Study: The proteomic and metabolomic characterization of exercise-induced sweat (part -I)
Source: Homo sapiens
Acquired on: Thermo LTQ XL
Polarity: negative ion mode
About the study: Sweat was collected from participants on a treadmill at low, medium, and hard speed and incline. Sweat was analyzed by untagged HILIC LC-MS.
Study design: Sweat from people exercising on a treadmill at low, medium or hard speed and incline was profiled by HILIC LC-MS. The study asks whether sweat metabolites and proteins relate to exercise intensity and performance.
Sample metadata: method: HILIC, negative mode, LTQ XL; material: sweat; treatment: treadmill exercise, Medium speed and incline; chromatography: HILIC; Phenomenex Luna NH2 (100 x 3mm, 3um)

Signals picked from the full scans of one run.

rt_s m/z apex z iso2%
2 193.054 2.7e4 - -
6 186.809 2.5e4 - -
10 128.960 3.0e4 - -
16 128.960 3.2e4 - -
25 128.960 3.1e4 - -
32 100.961 3.4e4 - -
32 188.986 2.7e4 - -
33 128.960 3.2e4 - -
33 265.149 4.9e4 - -
34 187.042 1.9e6 1 -
34 186.046 4.6e5 - -
36 325.184 5.8e4 - -
36 311.169 9.3e4 - -
37 297.154 6.8e4 - -
37 391.234 1.9e5 - -
37 329.233 8.2e4 - -
38 184.073 2.9e5 - -
38 363.202 1.0e5 - -
38 206.013 6.5e4 - -
38 335.171 1.8e5 - -
39 201.114 1.5e5 - -
39 128.960 2.9e4 - -
39 187.098 2.0e5 - -
40 129.020 4.4e4 - -
40 179.058 2.1e5 - -
41 146.966 2.8e5 - -
41 115.004 1.2e5 - -
41 241.898 3.5e4 - -
41 124.984 1.3e5 - -
41 186.811 2.4e4 - -
42 107.994 1.1e5 - -
42 188.046 3.1e4 - -
43 133.992 5.1e4 - -
46 129.056 2.3e4 - -
46 128.960 3.5e4 - -
46 138.039 2.4e5 - -
47 137.036 3.6e6 - -
47 218.960 7.9e4 - -
48 216.963 9.6e4 - -
48 143.035 3.7e4 - -
49 126.923 4.4e4 - -
49 295.058 6.6e4 - -
49 173.010 3.3e4 - -
49 124.925 3.7e4 - -
49 186.805 2.9e4 - -
50 128.960 2.4e4 - -
51 103.004 1.2e5 - -
51 100.961 7.1e4 - -
51 165.042 3.1e4 - -
51 157.015 2.3e6 1 -
51 113.025 1.6e6 1 -
51 112.017 7.8e4 - -
51 226.997 4.7e4 - -
51 186.805 3.4e4 - -
51 191.020 2.8e4 - -
52 131.035 2.4e5 - -
52 129.056 3.9e5 - -
53 117.056 2.4e5 - -
54 135.031 6.5e4 - -
54 163.040 5.8e4 - -
54 257.070 1.1e5 - -
54 193.054 6.0e4 - -
54 247.042 4.0e4 - -
54 115.041 4.7e5 - -
54 201.035 4.0e4 - -
55 163.062 5.7e4 - -
55 199.038 1.2e5 - -
55 209.067 2.1e5 - -
55 171.067 7.5e4 - -
55 186.785 2.3e4 - -
55 188.045 5.7e4 - -
56 117.020 4.6e6 1 1
58 147.031 4.0e4 - -
59 128.960 3.2e4 - -
59 193.055 2.5e4 - -
60 103.041 2.1e5 - -
60 257.073 2.7e4 - -
61 186.806 2.8e4 - -
62 202.109 5.5e4 - -
62 100.961 4.2e4 - -
63 151.026 3.7e4 - -
66 215.033 2.4e4 - -
66 117.020 3.8e4 - -
67 205.024 7.3e4 - -
67 137.036 1.0e7 1 -
67 183.042 1.1e6 1 -
70 186.046 3.3e5 - -
70 173.013 3.7e5 - -
70 221.013 1.3e5 - -
70 175.010 1.2e5 - -
70 188.093 1.5e5 - -
70 215.034 9.4e4 - -
70 188.046 8.4e4 - -
71 195.811 2.3e5 - -
72 197.809 2.5e5 - -
72 227.068 6.5e5 - -
72 179.057 6.5e6 1 -
72 135.030 1.2e7 1 -
73 187.042 1.6e6 - -
74 125.002 2.1e6 - -
74 126.999 6.5e5 - -
74 126.005 7.5e4 - -
75 133.015 2.5e5 - -
77 186.799 5.6e4 - -
78 138.039 7.0e4 - -
79 217.049 5.5e4 - -
80 186.818 3.9e4 - -
80 123.950 6.9e4 - -
81 140.976 2.4e5 - -
81 125.947 8.8e4 - -
81 175.009 5.9e4 - -
81 142.973 2.3e5 - -
81 126.981 5.3e4 - -
82 144.970 8.4e4 - -
82 193.979 3.8e4 - -
82 173.013 1.8e5 - -
82 217.030 7.5e4 - -
83 128.036 1.9e5 - -
83 215.033 2.4e5 - -
84 247.041 4.9e4 - -
84 187.042 5.7e5 1 -
84 179.056 2.1e5 - -
84 225.062 1.1e5 - -
84 186.046 1.5e5 - -
86 241.120 7.4e4 - -
87 130.051 4.2e4 - -
89 133.015 2.4e5 - -
91 160.062 6.4e4 - -
93 183.041 5.0e4 - -
93 186.046 4.4e4 - -
99 263.080 3.4e4 - -
99 227.104 1.6e5 - -
102 100.962 3.6e4 - -
102 186.795 2.6e4 - -
104 175.025 4.9e5 - -
104 157.015 4.1e4 - -
106 186.823 2.4e4 - -
107 129.031 3.4e4 - -
110 128.960 3.7e4 - -
113 186.797 3.2e4 - -
113 257.069 2.6e4 - -
114 129.056 3.1e4 - -
115 257.070 3.5e4 - -
117 128.961 3.4e4 - -
118 186.798 3.8e4 - -
120 128.960 3.1e4 - -
122 145.015 7.0e4 - -
122 257.069 3.0e4 - -
124 105.020 4.1e4 - -
125 133.015 3.1e4 - -
126 257.070 3.5e4 - -
129 105.020 2.7e4 - -
129 128.960 3.1e4 - -
130 186.814 2.5e4 - -
132 129.056 2.6e4 - -
132 257.072 3.2e4 - -
134 186.800 2.7e4 - -
134 186.821 2.1e4 - -
136 128.960 2.8e4 - -
137 124.008 1.7e5 - -
137 176.057 3.3e4 - -
145 146.046 2.3e5 - -
146 129.056 2.9e4 - -
148 128.960 3.5e4 - -
152 199.073 6.4e4 - -
152 128.960 4.3e4 - -
153 186.799 2.9e4 - -
156 167.021 1.5e5 - -
159 186.799 2.6e4 - -
160 128.960 2.5e4 - -
165 128.960 4.2e4 - -
169 257.070 6.0e4 - -
170 247.041 6.5e4 - -
170 186.782 3.1e4 - -
171 133.015 3.3e4 - -
172 340.107 6.4e4 - -
175 174.041 1.3e6 1 -
176 128.036 3.6e7 1 -
176 257.079 1.1e6 - -
176 279.060 1.1e5 - -
176 134.050 5.7e4 - -
176 258.082 1.3e5 - -
176 196.023 6.6e4 - -
177 128.058 1.1e5 - -
177 164.013 7.4e4 - -
178 128.010 7.4e4 - -
178 137.036 1.4e5 - -
178 128.023 1.1e5 - -
178 196.023 5.7e4 - -
179 133.015 3.6e4 - -
180 100.961 5.0e4 - -
181 186.794 3.1e4 - -
182 133.015 3.9e4 - -
182 128.047 1.1e5 - -
183 186.814 3.3e4 - -
184 229.083 4.9e4 - -
184 186.797 3.0e4 - -
184 128.960 2.7e4 - -
186 249.040 2.6e4 - -
187 247.041 7.8e4 - -
